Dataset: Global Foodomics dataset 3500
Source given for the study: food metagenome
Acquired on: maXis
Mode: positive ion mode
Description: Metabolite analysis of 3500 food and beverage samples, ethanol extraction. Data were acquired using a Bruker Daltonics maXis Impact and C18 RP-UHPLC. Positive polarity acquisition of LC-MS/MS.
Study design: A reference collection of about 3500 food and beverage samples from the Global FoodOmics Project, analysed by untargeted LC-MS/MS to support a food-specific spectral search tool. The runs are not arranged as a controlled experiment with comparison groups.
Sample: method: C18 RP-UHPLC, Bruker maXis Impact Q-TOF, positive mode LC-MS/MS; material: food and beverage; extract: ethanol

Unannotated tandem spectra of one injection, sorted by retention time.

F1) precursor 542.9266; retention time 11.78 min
<pre>
90.977  7
129.987  11
132.986  8
135.002  100
136.006  5
158.964  13
184.979  11
270.977  17
296.987  9
</pre>

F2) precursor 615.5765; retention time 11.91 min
<pre>
129.991  4
135.002  17
136.005  4
184.981  5
296.993  4
615.582  100
</pre>

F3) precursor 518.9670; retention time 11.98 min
<pre>
129.992  4
132.985  6
135.002  100
179.028  12
184.980  9
270.979  5
314.997  6
517.369  11
</pre>

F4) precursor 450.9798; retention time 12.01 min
<pre>
132.987  12
135.002  100
158.963  6
179.031  22
184.982  5
314.997  5
</pre>

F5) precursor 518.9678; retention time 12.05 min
<pre>
132.986  9
135.002  100
158.964  5
179.030  12
247.016  8
270.978  12
296.996  5
315.001  12
517.371  9
</pre>

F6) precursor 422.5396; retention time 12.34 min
<pre>
98.975  15
112.991  15
131.001  100
134.994  12
149.011  87
150.014  9
151.008  9
167.022  59
287.947  12
291.948  11
331.958  14
333.950  10
351.961  13
393.971  11
413.974  11
</pre>

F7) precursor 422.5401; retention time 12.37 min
<pre>
58.962  10
98.976  11
131.001  82
149.012  100
167.023  93
239.931  9
247.909  15
265.917  10
290.935  16
309.952  10
328.875  9
331.950  16
336.913  10
353.953  14
393.967  12
</pre>
